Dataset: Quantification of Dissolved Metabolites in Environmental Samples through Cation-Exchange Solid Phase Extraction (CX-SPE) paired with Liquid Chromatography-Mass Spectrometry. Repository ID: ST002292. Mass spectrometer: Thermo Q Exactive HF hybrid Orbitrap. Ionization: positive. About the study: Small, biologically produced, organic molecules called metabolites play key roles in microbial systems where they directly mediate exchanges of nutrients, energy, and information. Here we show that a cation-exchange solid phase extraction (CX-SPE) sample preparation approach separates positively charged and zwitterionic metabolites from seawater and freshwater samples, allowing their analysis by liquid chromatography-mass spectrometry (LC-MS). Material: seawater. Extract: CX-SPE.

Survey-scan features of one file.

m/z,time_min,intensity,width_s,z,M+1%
503.124,9.22,1.9e5,29,1,34
116.071,9.30,4.2e5,12,1,5
80.948,9.30,2.9e5,14,-,-
169.072,9.33,1.3e6,12,1,5
117.114,9.33,1.0e6,14,1,5
153.090,9.33,6.8e5,14,1,5
292.036,9.33,3.7e5,18,-,-
191.054,9.33,1.7e5,13,-,-
152.046,9.33,1.5e5,12,-,-
334.202,9.33,9.5e4,8,-,-
123.115,9.35,3.7e6,11,1,6
122.108,9.35,9.2e5,10,-,-
77.110,9.35,3.6e5,10,1,5
121.102,9.35,2.2e5,11,-,-
294.033,9.35,1.3e5,17,-,-
82.945,9.35,1.0e5,12,-,-
76.103,9.35,9.4e4,11,-,-
351.991,9.35,9.1e4,14,-,-
93.022,9.36,1.9e5,24,-,-
91.030,9.38,2.2e5,17,-,-
134.081,9.38,1.5e5,10,-,-
349.994,9.38,1.2e5,16,-,-
194.118,9.39,8.5e5,18,1,12
412.390,9.46,1.7e5,4,-,-
429.016,9.49,1.8e5,172,-,-
87.056,9.49,1.7e5,18,-,-
213.094,9.50,1.3e5,11,-,-
234.077,9.58,6.2e6,222,1,7
250.051,9.58,8.4e5,78,1,8
411.989,9.60,1.8e5,188,-,-
91.030,9.61,2.1e5,29,-,-
87.056,9.66,1.6e5,9,-,-
106.087,9.68,2.0e5,24,-,-
109.076,9.68,1.3e5,20,-,-
62.982,9.69,1.8e5,23,-,-
60.045,9.76,8.2e5,35,-,-
143.082,9.76,1.5e5,12,-,-
412.390,9.76,9.3e4,6,-,-
144.982,9.77,4.9e5,412,-,-
405.200,9.77,1.8e5,173,1,21
132.102,9.79,3.5e5,13,-,-
127.073,9.80,1.0e5,22,-,-
93.022,9.87,1.8e5,34,-,-
60.045,9.90,8.4e5,9,-,-
89.035,9.90,1.2e5,9,-,-
87.056,9.96,1.7e5,23,-,-
162.113,9.96,1.3e5,16,-,-
60.045,10.02,9.0e5,8,-,-
91.030,10.04,2.2e5,15,-,-
135.047,10.06,1.0e7,10,1,5
100.076,10.06,1.6e5,31,-,-
212.033,10.06,1.5e5,119,-,-
127.073,10.07,9.1e4,108,-,-
74.061,10.10,1.2e5,292,-,-
129.066,10.13,3.9e5,11,1,5
61.041,10.16,1.0e5,4,-,-
412.390,10.21,9.0e4,4,-,-
146.980,10.24,2.3e5,410,-,-
130.047,10.29,9.1e5,12,1,2
174.011,10.29,9.0e4,13,-,-
87.092,10.32,6.6e6,3,-,-
73.077,10.32,3.5e6,4,-,-
111.092,10.32,3.1e6,4,-,-
101.071,10.32,3.0e6,4,-,-
112.087,10.32,2.2e6,6,1,5
97.076,10.32,2.1e6,4,-,-
98.072,10.32,1.6e6,4,-,-
85.077,10.32,1.3e6,3,-,-
141.074,10.32,1.3e6,3,-,-
181.012,10.32,1.3e6,4,-,-
124.087,10.32,1.2e6,7,1,6
113.108,10.32,8.3e5,4,-,-
126.103,10.32,7.8e5,4,-,-
114.103,10.32,7.7e5,4,-,-
129.102,10.32,6.0e5,3,-,-
124.100,10.32,5.9e5,3,-,-
115.087,10.32,5.4e5,4,-,-
103.087,10.32,4.9e5,4,-,-
102.067,10.32,4.8e5,4,-,-
142.080,10.32,4.4e5,3,1,17
109.076,10.32,4.3e5,6,-,-
99.092,10.32,4.2e5,4,-,-
154.098,10.32,4.2e5,4,-,-
127.087,10.32,3.7e5,4,-,-
113.071,10.32,3.7e5,5,-,-
136.087,10.32,3.5e5,4,-,-
180.109,10.32,3.2e5,5,-,-
100.087,10.32,3.2e5,4,-,-
122.071,10.32,3.2e5,4,-,-
150.103,10.32,2.8e5,4,-,-
165.114,10.32,2.8e5,4,-,-
99.056,10.32,2.6e5,6,-,-
163.098,10.32,2.5e5,4,-,-
117.103,10.32,2.4e5,3,-,-
128.082,10.32,2.3e5,5,-,-
117.066,10.32,2.3e5,5,-,-
139.098,10.32,2.2e5,4,-,-
142.098,10.32,2.2e5,4,-,-
126.066,10.32,2.2e5,6,-,-
140.118,10.32,2.1e5,4,-,-
131.082,10.32,1.9e5,4,-,-
167.093,10.32,1.8e5,4,-,-
84.056,10.32,1.8e5,7,-,-
145.097,10.32,1.8e5,4,-,-
149.082,10.32,1.8e5,4,-,-
181.108,10.32,1.8e5,4,-,-
190.109,10.32,1.6e5,4,-,-
179.093,10.32,1.6e5,4,-,-
175.098,10.32,1.4e5,4,-,-
100.051,10.32,1.4e5,4,-,-
138.066,10.32,1.3e5,5,-,-
152.118,10.32,1.3e5,6,-,-
70.066,10.32,1.3e5,16,-,-
195.124,10.32,1.3e5,5,-,-
164.093,10.32,1.2e5,5,-,-
146.092,10.32,1.2e5,5,-,-
202.109,10.32,1.2e5,5,-,-
143.118,10.32,1.2e5,5,-,-
69.045,10.32,1.2e5,8,-,-
71.061,10.32,1.1e5,9,-,-
184.108,10.32,1.1e5,5,-,-
139.087,10.32,1.0e5,5,-,-
110.072,10.34,6.3e5,6,-,-
140.082,10.34,4.9e5,4,-,-
60.058,10.34,4.9e5,117,-,-
151.098,10.34,3.0e5,4,-,-
125.082,10.34,2.8e5,37,-,-
75.056,10.34,2.8e5,115,-,-
138.103,10.34,2.8e5,4,-,-
340.083,10.34,2.2e5,437,-,-
89.071,10.34,2.2e5,5,-,-
168.113,10.34,2.0e5,4,-,-
125.108,10.34,1.6e5,8,-,-
156.077,10.34,1.6e5,52,-,-
148.087,10.34,1.5e5,4,-,-
166.098,10.34,1.4e5,6,-,-
170.092,10.34,1.4e5,4,-,-
114.066,10.34,1.4e5,5,-,-
152.082,10.34,1.0e5,5,-,-
81.045,10.40,1.5e5,102,-,-
90.055,10.42,1.0e5,11,-,-
130.123,10.46,2.5e5,124,1,10
157.074,10.64,1.3e6,26,1,7
111.069,10.66,4.7e5,26,-,-
141.074,10.79,9.5e4,4,-,-
91.030,10.85,1.8e5,28,-,-
90.056,10.87,1.3e5,15,-,-
93.074,10.92,1.9e6,14,1,3
93.022,10.96,1.7e5,76,-,-
87.092,11.09,4.7e5,4,-,-
179.074,11.09,9.2e4,11,-,-
132.077,11.25,3.4e5,11,1,6
64.017,11.29,1.3e5,456,-,-
62.061,11.38,3.5e5,434,-,-
87.092,11.43,8.8e5,7,1,5
73.077,11.43,5.9e5,9,1,3
111.092,11.43,3.5e5,7,-,-
97.076,11.43,3.2e5,8,1,5
85.077,11.43,1.7e5,9,-,-
113.108,11.43,1.1e5,7,-,-
397.020,11.50,1.3e5,20,-,-
353.056,11.51,1.9e6,19,1,11
375.038,11.51,3.4e5,21,1,11
93.022,11.61,1.7e5,75,-,-
278.903,11.63,1.2e5,105,-,-
91.030,11.72,1.8e5,54,-,-
90.056,11.74,2.0e5,11,-,-
87.092,11.85,1.8e5,6,-,-
81.045,11.92,1.3e5,208,-,-
60.058,12.02,4.6e5,44,-,-
91.030,12.24,1.7e5,69,-,-
87.092,12.32,2.7e5,8,-,-
60.058,12.60,4.8e5,24,-,-
179.035,12.65,1.6e5,270,-,-
483.110,12.65,1.0e5,10,-,-
461.128,12.65,9.4e4,11,-,-
372.190,12.67,9.7e5,11,-,-
377.146,12.68,1.4e6,11,-,-
399.128,12.68,2.3e5,10,-,-
376.142,12.68,1.9e5,11,-,-
371.187,12.68,1.3e5,10,-,-
588.233,12.68,9.9e4,9,-,-
167.023,12.81,2.4e5,10,-,-
189.005,12.83,4.0e5,12,1,5
173.031,12.83,2.8e5,11,1,4
228.998,12.83,1.5e5,12,-,-
127.025,12.83,1.0e5,11,-,-
216.995,12.85,1.6e5,11,-,-
60.058,12.95,4.2e5,8,-,-
60.058,13.08,4.4e5,11,-,-
62.982,13.42,3.6e5,270,-,-
91.030,13.44,1.5e5,288,-,-
93.022,13.97,1.8e5,107,-,-
128.954,14.12,2.4e6,155,-,-
234.918,14.12,2.7e5,89,-,-
144.928,14.12,2.4e5,95,-,-
168.946,14.12,2.0e5,91,-,-
274.910,14.12,1.3e5,90,-,-
140.986,14.22,9.8e4,63,-,-
308.939,14.38,1.6e5,15,-,-
60.058,14.42,5.4e5,76,-,-
319.107,14.45,1.6e6,11,1,11
246.965,14.45,9.7e5,13,1,7
470.941,14.45,4.5e5,10,1,16
287.991,14.45,3.7e5,12,-,-
268.947,14.45,3.0e5,15,-,-
458.053,14.45,1.1e5,14,1,16
448.959,14.45,1.0e5,9,1,23
366.914,14.46,1.4e5,15,1,9
156.949,14.66,1.3e5,17,-,-
204.913,14.67,1.9e5,17,-,-
164.921,14.72,8.8e5,17,-,-
306.852,14.72,1.1e5,14,-,-
276.898,14.72,1.0e5,13,-,-
180.895,14.72,9.1e4,16,-,-
284.870,14.81,2.4e5,13,-,-
404.819,14.81,1.1e5,11,-,-
60.058,14.82,5.5e5,13,-,-
93.022,14.85,1.9e5,39,-,-
75.056,14.87,2.1e5,163,-,-
257.092,14.87,1.8e5,8,-,-
101.071,14.87,1.8e5,110,-,-
220.916,14.87,1.3e5,26,-,-
60.058,14.89,5.6e5,6,-,-
137.983,14.92,3.8e5,12,-,-
215.081,14.93,2.7e6,12,-,-
133.028,14.93,3.4e5,9,-,-
252.977,14.93,1.5e5,12,-,-
217.077,14.93,1.2e5,12,-,-
265.004,14.93,1.2e5,19,-,-
248.022,14.93,9.4e4,8,-,-
60.058,14.98,5.4e5,10,-,-
257.933,15.01,1.7e5,16,-,-
142.939,15.03,8.8e5,32,-,-
262.888,15.03,8.6e5,24,-,-
382.837,15.03,3.4e5,20,-,-
502.787,15.03,1.3e5,8,-,-
278.862,15.03,1.1e5,21,-,-
473.976,15.03,1.0e5,12,-,-
270.148,15.05,1.9e6,9,1,10
183.965,15.05,1.3e5,26,-,-
354.027,15.06,1.6e5,23,1,10
404.819,15.06,1.3e5,9,-,-
272.970,15.06,1.1e5,43,-,-
284.870,15.08,2.6e5,17,-,-
104.071,15.08,2.3e5,73,-,-
306.852,15.08,1.5e5,20,-,-
164.921,15.09,8.7e5,55,-,-
60.058,15.14,4.5e5,9,-,-
204.913,15.16,2.6e5,390,-,-
180.895,15.16,8.9e4,53,-,-
60.058,15.44,4.8e5,9,-,-
60.058,15.67,5.0e5,14,-,-
87.092,15.95,1.7e5,9,-,-
60.058,15.97,5.3e5,19,-,-
153.090,16.71,1.6e5,390,-,-
101.071,17.55,1.8e5,148,1,5
87.092,17.91,2.1e5,4,-,-
111.092,17.91,1.6e5,4,-,-
60.058,17.99,5.7e5,111,-,-
91.030,18.17,9.2e4,202,-,-
100.113,18.22,1.5e5,90,1,10
97.992,18.41,1.5e5,392,-,-
60.058,18.75,5.6e5,20,-,-
60.067,19.19,9.4e4,673,-,-
60.064,19.22,1.9e6,849,-,-
60.058,19.22,5.9e5,86,-,-
62.061,19.40,1.4e5,4,-,-
111.056,20.37,1.1e5,506,-,-
181.034,20.37,9.0e4,243,-,-
60.067,20.40,9.8e4,133,-,-
162.009,20.42,1.9e5,724,-,-
179.035,20.58,1.9e5,249,-,-
234.918,20.66,3.8e5,258,-,-
144.928,20.66,2.3e5,383,-,-
274.910,20.66,2.0e5,241,-,-
87.092,20.89,1.5e5,8,-,-
60.058,20.98,6.2e5,73,1,9
62.982,20.98,3.8e5,386,-,-
270.885,21.09,1.1e5,308,-,-
62.061,21.14,1.5e5,125,-,-
168.946,21.19,2.8e5,328,-,-
143.040,21.35,1.1e5,170,-,-
97.992,21.37,2.1e5,184,-,-
128.954,21.41,2.9e6,378,-,-
139.018,21.46,2.3e5,394,-,-
99.079,21.55,4.4e5,3,-,-
96.056,21.55,2.8e5,3,-,-
95.019,21.55,2.5e5,4,-,-
